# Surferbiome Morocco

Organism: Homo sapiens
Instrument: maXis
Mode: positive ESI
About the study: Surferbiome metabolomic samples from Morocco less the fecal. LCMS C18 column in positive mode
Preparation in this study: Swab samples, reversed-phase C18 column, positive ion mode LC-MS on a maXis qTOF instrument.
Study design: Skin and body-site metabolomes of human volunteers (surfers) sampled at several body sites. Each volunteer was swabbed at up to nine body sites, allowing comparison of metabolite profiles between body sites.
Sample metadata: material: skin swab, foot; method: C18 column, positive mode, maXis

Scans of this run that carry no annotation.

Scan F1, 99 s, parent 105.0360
105.035/100 81.989/15 79.022/13

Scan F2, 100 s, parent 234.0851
139.079/100 170.040/91 223.057/91 93.074/87
157.084/87 179.007/84 217.194/82 217.159/81
105.031/80 132.959/72 191.125/70 103.040/69
125.134/69 217.112/69

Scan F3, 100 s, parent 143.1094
143.109/100 98.073/45 131.039/37 97.105/33
99.084/29 125.099/27 107.086/24 88.041/23
98.986/23 101.098/23 125.065/22 107.950/20
84.962/19 124.084/19

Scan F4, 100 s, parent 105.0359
105.037/100 88.024/32 90.019/7

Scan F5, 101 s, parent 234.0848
234.084/100 187.118/26 197.026/26 217.109/24
218.068/24 128.003/22 157.090/22 181.045/22
170.094/22 179.010/21 89.062/20 118.122/20
131.091/20 161.884/20

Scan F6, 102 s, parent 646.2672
149.063/100 315.126/68 150.065/31 337.107/28
332.152/26 316.131/17 430.103/12 365.145/11
223.098/11 283.113/11 116.054/10 163.078/10
296.308/10 106.042/10

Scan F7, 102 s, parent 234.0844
234.084/100 105.035/66 187.156/66 166.064/56
184.074/51 101.064/48 191.090/48 111.049/46
146.961/46 113.991/45 197.113/44 199.099/44
217.109/44 199.136/43

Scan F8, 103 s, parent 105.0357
105.036/100 102.026/23 92.037/4 92.020/2

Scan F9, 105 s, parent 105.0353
105.036/100 88.029/32

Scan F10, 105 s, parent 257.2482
163.078/100 257.250/62 105.036/56 239.154/40
187.031/33 117.097/33 84.045/29 183.103/29
201.011/29 123.015/29 133.085/28 106.075/28
95.050/26 143.112/26

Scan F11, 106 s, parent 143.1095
143.110/100 84.964/38 125.097/31 107.086/29
131.041/29 83.091/21 124.084/21 85.072/21
97.069/20 97.102/16 126.116/15 126.056/12
125.984/7 133.028/7

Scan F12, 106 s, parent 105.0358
105.036/100 81.052/18 78.044/14 81.035/12
102.972/10

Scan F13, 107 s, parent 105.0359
105.038/100 99.537/34 92.524/33 87.551/27

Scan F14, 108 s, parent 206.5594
123.087/100 105.038/93 179.003/88 169.088/80
195.054/67 187.097/43 172.104/39 174.990/38
135.083/36 193.040/36 204.055/35 141.095/33
151.076/33 161.066/33

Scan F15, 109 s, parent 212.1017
149.062/100 105.036/37 150.065/15 106.039/6
91.058/6 159.084/6 155.070/5 193.131/5
202.041/5 99.045/5 119.087/5 189.037/5
117.063/5 210.047/4

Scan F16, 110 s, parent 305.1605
305.161/100 137.064/53 138.065/19 107.069/17
218.080/17 278.095/17 163.047/15 303.170/15
126.022/15 132.103/15 143.989/15 239.081/15
241.093/15 257.113/15

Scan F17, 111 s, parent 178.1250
178.128/100 119.052/30 137.070/29 160.098/28
161.086/28 147.041/25 160.073/25 136.076/23
143.067/23 115.076/22 131.061/16 109.068/15
141.079/14 161.061/11

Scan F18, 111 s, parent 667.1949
353.079/100 354.090/55 337.105/31 501.168/31
224.011/30 297.146/30 351.199/30 380.146/30
456.029/30 354.155/29 512.305/29 557.158/29
164.087/28 186.078/28

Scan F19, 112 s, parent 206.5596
187.100/100 124.084/98 151.077/84 105.037/81
123.086/72 160.993/67 197.074/62 187.069/59
179.116/53 115.142/52 200.071/52 153.020/51
139.051/48 95.044/45

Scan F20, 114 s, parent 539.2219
337.108/100 338.109/19 225.115/10 223.098/8
299.113/6 315.129/6 322.158/6 338.157/6
366.140/6 295.114/5 245.081/5 303.079/5
520.208/5 149.062/5

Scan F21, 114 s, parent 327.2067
327.206/100 265.162/54 191.092/50 153.089/48
265.126/48 134.092/46 177.115/46 318.203/46
89.060/45 293.212/45 99.042/41 133.090/41
147.113/41 297.037/41

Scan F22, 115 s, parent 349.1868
349.187/100 151.099/36 132.103/19 333.295/18
177.166/16 185.081/16 282.812/15 300.806/14
149.068/14 280.990/12 279.107/12 183.102/11
295.107/11 105.037/11

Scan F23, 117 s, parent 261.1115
245.138/100 129.060/67 95.092/63 127.167/63
227.128/58 255.070/58 242.084/57 243.126/56
143.112/55 167.069/55 209.159/55 245.096/53
97.070/52 185.016/52

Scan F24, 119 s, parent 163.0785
163.078/100 105.035/88 106.036/21 126.069/21
139.044/21 133.104/20 155.043/19 127.076/18
141.138/18 144.003/15 134.101/15 129.098/14
125.000/14 99.080/11

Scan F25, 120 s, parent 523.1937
337.106/100 338.111/18 365.135/12 209.079/11
283.166/8 500.487/8 339.114/8 520.173/8
299.144/8 478.286/8 291.170/8 241.151/7
128.081/7 251.128/7

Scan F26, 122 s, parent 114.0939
114.095/100 97.065/14 80.976/8 95.086/8
84.041/6 100.865/4

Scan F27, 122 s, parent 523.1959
337.106/100 338.109/30 209.082/16 339.149/12
314.096/12 234.986/12 365.139/10 158.070/10
325.955/10 105.033/10 150.940/10 242.041/10
409.267/10 121.069/9

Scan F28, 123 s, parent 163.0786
163.078/100 105.035/99 139.983/25 97.105/25
147.079/24 147.106/23 106.040/22 140.049/20
131.048/17 135.122/14 123.085/11 112.915/8
131.978/6

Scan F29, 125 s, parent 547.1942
337.106/100 233.082/31 338.111/22 337.157/11
365.137/9 163.082/7 276.143/7 506.751/7
187.096/6 237.090/6 143.086/6 234.084/6
394.100/6 204.885/6

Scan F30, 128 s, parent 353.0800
353.084/100 351.222/63 252.101/46 107.089/44
167.082/41 277.115/40 319.182/40 291.106/39
316.090/39 351.187/39 187.069/38 202.098/37
215.116/37 260.194/37

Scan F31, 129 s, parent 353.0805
351.219/100 280.151/79 335.247/78 351.165/72
229.142/68 152.068/67 126.067/66 262.196/62
295.207/62 153.070/61 209.089/60 351.138/60
162.066/59 168.075/59

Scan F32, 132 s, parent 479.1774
185.083/100 194.060/82 133.052/78 281.106/76
227.093/75 197.085/67 263.095/64 209.083/52
267.122/50 97.033/45 192.079/43 251.128/42
295.115/37 321.138/36

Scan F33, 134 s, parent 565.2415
251.130/100 337.107/31 252.130/25 253.141/13
253.115/11 365.135/11 323.147/11 338.117/9
176.125/9 373.137/8 425.675/8 321.131/8
289.125/8 307.129/8

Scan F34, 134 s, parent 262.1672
209.119/100 123.085/81 153.094/73 167.110/64
243.129/46 124.084/45 246.967/45 239.090/45
179.109/42 211.103/39 245.111/39 135.125/39
119.054/38 194.072/38

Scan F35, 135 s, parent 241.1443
241.142/100 105.036/61 125.100/61 223.104/52
160.988/44 97.107/43 223.136/43 147.121/42
99.047/39 181.106/38 159.084/37 210.047/37
205.088/36 132.104/35

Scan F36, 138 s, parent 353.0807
209.083/100 210.157/92 223.036/85 120.083/84
89.062/78 262.164/78 246.112/77 193.131/76
305.135/76 353.081/76 99.044/75 145.052/75
189.127/75 222.072/75

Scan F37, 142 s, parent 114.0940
114.095/100 97.105/10 85.067/10 96.082/8

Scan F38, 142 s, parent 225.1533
207.154/100 119.089/90 125.098/81 181.055/81
207.105/80 123.082/74 209.110/68 109.070/53
149.099/51 125.125/48 139.086/45 164.108/45
123.047/44 125.063/44

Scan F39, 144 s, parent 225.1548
127.114/100 207.145/91 208.146/90 93.073/64
95.061/62 110.073/61 206.070/59 119.094/58
219.064/58 123.081/56 163.113/56 179.073/56
203.071/56 105.034/55

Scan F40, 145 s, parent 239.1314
163.076/100 105.037/70 125.061/48 164.083/45
223.131/34 203.130/32 162.072/32 162.961/30
148.084/29 194.183/29 223.098/29 124.089/28
221.124/28 181.021/28

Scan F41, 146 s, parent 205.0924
205.090/100 105.037/44 161.069/41 169.089/37
161.026/33 187.099/31 187.132/29 134.110/28
135.979/27 183.080/27 158.035/26 169.126/26
160.076/25 186.116/25

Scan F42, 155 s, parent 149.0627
149.062/100 105.036/22 106.039/6 146.047/3
95.091/3 105.074/3 137.061/3 138.059/3
127.013/2 97.993/2 124.994/2 121.067/2
107.051/2 112.093/2

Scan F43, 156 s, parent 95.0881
95.088/100 93.072/35

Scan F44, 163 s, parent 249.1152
249.115/100 231.133/22 205.096/16 168.111/16
213.156/15 221.123/15 131.082/15 195.106/14
129.101/14 153.080/14 187.785/14 203.081/14
233.116/14 132.026/14

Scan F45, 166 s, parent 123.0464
123.047/100 79.054/16 105.075/9 95.088/8
74.967/8 105.036/7 111.037/5 97.111/2
75.020/1

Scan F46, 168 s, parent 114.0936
114.094/100 97.066/9 97.031/7 95.086/7

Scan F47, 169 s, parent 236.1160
159.067/100 173.118/33 236.113/30 175.071/26
227.958/25 131.112/24 135.083/23 233.070/22
156.114/21 157.125/21 219.098/20 226.083/20
219.127/20 201.112/19

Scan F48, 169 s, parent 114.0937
114.093/100 95.088/16 96.087/14 101.132/12
102.142/11 94.077/10 97.066/8

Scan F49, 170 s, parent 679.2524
365.137/100 337.106/31 366.138/30 338.109/16
365.196/12 367.209/12 335.150/10 267.164/8
149.065/7 369.237/6 343.113/6 363.176/6
368.173/5 397.195/5

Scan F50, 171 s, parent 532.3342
532.339/100 181.049/52 211.172/47 101.061/45
218.135/41 337.102/39 530.167/34 145.091/34
346.110/33 131.071/29 393.233/28 119.087/27
471.274/27 265.142/27

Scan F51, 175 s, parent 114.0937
114.095/100 92.003/11 96.091/10 95.071/8
97.062/8 87.921/5

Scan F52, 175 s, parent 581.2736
267.161/100 337.108/18 268.163/17 523.276/13
365.140/7 265.138/6 578.336/5 524.274/4
307.161/4

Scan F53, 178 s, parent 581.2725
267.161/100 337.107/34 268.163/22 265.143/13
319.150/12 321.130/10 266.135/8 365.140/7
338.109/7 267.127/7 579.211/7 579.285/6
317.073/6 299.061/6

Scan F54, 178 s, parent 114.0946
114.093/100 95.017/9

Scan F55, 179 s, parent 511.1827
181.052/100 343.105/25 267.157/17 199.062/14
337.105/11 509.243/10 141.027/10 182.057/10
208.089/9 509.297/9 285.130/8 263.081/8
247.098/8 139.053/7

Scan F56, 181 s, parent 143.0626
125.096/100 97.033/48 83.091/43 98.097/35
114.975/35 110.978/32 107.091/31 97.104/29
119.004/27 126.098/26 141.091/20 108.089/19

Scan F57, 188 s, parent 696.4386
381.190/100 696.443/86 337.108/60 133.090/51
291.085/45 337.204/44 353.084/38 381.219/36
409.222/36 271.040/35 541.135/34 379.171/32
335.145/31 330.110/30

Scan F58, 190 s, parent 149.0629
149.063/100 105.037/13 106.039/7 107.027/3
92.064/3 125.029/3 141.093/3 131.073/2
119.085/2 147.051/2 74.989/2 76.015/2
139.007/2 84.003/1

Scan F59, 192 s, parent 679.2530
365.137/100 337.108/64 366.142/22 367.211/13
367.168/12 335.189/9 338.111/8 181.051/7
365.198/7 503.891/5 351.205/5 217.112/5
337.155/5 430.680/4

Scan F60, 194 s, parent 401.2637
296.104/100 133.087/89 399.308/61 349.204/58
232.134/50 384.237/45 192.097/42 163.078/42
367.236/39 371.074/37 324.192/37 393.754/37
89.061/36 234.119/36

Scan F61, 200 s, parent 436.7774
133.088/100 89.062/65 177.114/37 199.126/34
155.103/27 221.140/23 219.130/22 428.763/21
405.205/21 175.101/20 435.232/20 239.004/19
131.073/19 397.247/19

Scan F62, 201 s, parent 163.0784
163.077/100 105.037/78 126.103/23 123.087/22
117.072/19 115.010/17 151.074/17 158.966/17
88.934/16 109.950/16 123.043/16 161.068/16
145.022/13 99.064/12

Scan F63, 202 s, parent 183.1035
183.100/100 165.091/48 161.102/42 167.109/40
137.099/38 157.145/35 95.088/34 166.823/29
110.113/29 142.063/27 177.988/27 133.988/25
138.115/25 139.112/25

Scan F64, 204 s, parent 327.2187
309.205/100 185.130/89 293.172/86 165.092/76
99.045/75 309.176/75 327.215/72 169.086/71
125.099/70 209.119/70 205.120/66 207.106/65
309.110/65 107.091/64

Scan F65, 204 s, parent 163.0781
163.079/100 105.035/18 109.000/13 132.964/13
113.048/13 115.057/12 93.074/12 139.983/11
98.107/9 126.103/8 134.984/8 150.996/6
109.129/6 105.903/1

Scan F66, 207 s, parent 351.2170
351.215/100 189.118/18 123.085/18 335.142/17
349.156/15 223.116/14 349.199/12 348.162/11
165.059/11 107.089/11 205.780/11 315.200/11
180.096/11 317.232/11

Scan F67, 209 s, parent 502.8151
133.089/100 221.143/72 177.116/58 89.063/52
494.304/38 155.101/33 502.812/28 199.125/24
166.095/22 309.694/21 243.159/20 131.075/20
441.272/16 485.281/16

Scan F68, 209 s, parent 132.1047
132.105/100 86.100/51 87.104/11 113.961/10
92.957/9 118.083/8 100.976/6

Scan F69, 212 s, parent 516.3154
133.089/100 243.153/40 177.116/37 221.141/35
199.127/35 514.275/34 307.153/30 134.089/30
516.319/30 89.062/29 289.142/28 479.335/27
327.208/26 514.304/25

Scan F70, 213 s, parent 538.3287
177.114/100 133.090/93 89.062/54 199.128/46
221.138/33 243.156/24 155.102/18 102.071/18
101.061/13 337.108/13 134.093/12 337.152/12
175.099/11 135.087/11

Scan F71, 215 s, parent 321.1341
321.135/100 175.121/10 194.096/9 147.118/8
263.172/8 181.074/8 211.146/8 211.065/8
189.130/7 101.060/7 260.310/7 141.091/7
185.133/7 97.068/7

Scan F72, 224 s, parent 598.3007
184.076/100 598.300/59 185.079/14 407.066/13
307.172/12 421.159/11 337.102/11 365.134/11
243.149/10 167.073/10 164.064/9 297.126/9
596.289/9 359.706/9

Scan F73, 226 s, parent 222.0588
222.063/100 220.114/67 125.100/64 118.039/63
95.088/59 187.115/59 206.162/58 205.022/58
205.207/54 149.062/50 127.118/48 177.087/44
91.058/43 135.113/43

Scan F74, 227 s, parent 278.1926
278.196/100 179.087/52 205.101/48 91.055/42
233.133/37 82.067/34 81.074/32 105.073/32
98.930/32 202.067/30 233.162/29 252.085/29
151.135/28 247.099/28

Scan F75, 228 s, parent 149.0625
149.063/100 105.035/17 106.038/6 105.052/3
119.041/2 99.001/2 107.087/2 131.048/2
107.050/2 129.999/2 139.929/2 91.022/1
131.084/1 139.004/1

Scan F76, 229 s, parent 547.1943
337.108/100 89.063/23 233.077/20 133.088/19
338.107/17 177.114/15 221.142/9 179.111/8
339.121/8 109.099/7 134.092/7 337.167/7
113.062/6 319.154/6

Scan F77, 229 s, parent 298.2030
298.203/100 263.168/64 257.246/60 237.093/58
123.088/45 189.117/42 279.159/42 109.103/41
129.076/41 195.034/40 280.142/40 197.116/40
227.053/40 239.251/40

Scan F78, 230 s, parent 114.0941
114.094/100 96.080/19 95.090/12 81.952/10

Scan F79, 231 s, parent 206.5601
105.035/100 195.050/96 153.092/56 195.136/55
110.103/53 130.996/51 101.058/46 161.000/45
153.048/44 197.016/44 179.004/43 176.099/40
179.183/37 204.177/35

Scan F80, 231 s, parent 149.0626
149.063/100 105.037/17 84.964/2 117.068/2
135.051/2 129.963/2 106.039/2 97.101/2
107.050/2 140.848/2 116.063/2 121.071/1
129.080/1

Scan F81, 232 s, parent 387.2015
387.203/100 125.063/89 209.161/81 160.998/68
335.231/66 369.142/64 159.127/52 357.083/52
235.090/51 289.167/50 295.111/50 369.190/49
338.172/49 126.103/48

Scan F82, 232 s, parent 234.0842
234.083/100 215.107/34 146.935/34 160.998/33
159.114/33 175.100/33 112.089/32 174.102/32
213.127/32 193.095/30 105.068/30 159.840/30
145.112/27 144.118/27

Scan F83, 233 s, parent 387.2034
387.201/100 351.212/64 385.272/44 107.087/43
350.235/41 151.043/39 335.229/34 235.166/34
237.191/29 253.088/29 103.079/29 267.065/29
137.102/29 95.090/27

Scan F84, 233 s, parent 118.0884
118.089/100 91.059/27 100.040/17 102.060/16

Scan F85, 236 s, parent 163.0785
163.078/100 105.035/50 106.039/7 139.981/3
116.984/3 135.051/3 133.841/3 99.036/3
158.035/3 127.035/3 113.118/3 143.060/2
156.990/2

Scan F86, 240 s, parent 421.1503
421.149/100 180.991/30 419.242/20 305.099/15
183.102/13 261.113/13 369.273/13 229.150/13
250.104/12 263.086/12 191.147/12 277.143/12
89.064/12 332.929/12

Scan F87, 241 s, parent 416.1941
149.061/100 181.049/93 193.100/66 400.211/59
109.106/57 189.077/57 211.100/55 400.169/49
245.146/47 379.249/46 399.203/46 381.204/45
208.133/43 293.106/43

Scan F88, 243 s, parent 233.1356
233.135/100 91.057/12 105.070/9 218.112/8
203.085/8 192.098/7 191.088/7 204.100/6
210.102/5 121.972/5 207.067/5 166.084/5
202.078/5 183.078/5

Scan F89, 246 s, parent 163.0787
163.079/100 105.036/71 106.039/9

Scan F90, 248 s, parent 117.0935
75.025/100 115.061/93

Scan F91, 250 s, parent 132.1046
132.106/100 86.097/42 87.099/13 97.033/12
108.992/11 113.967/9 103.054/8
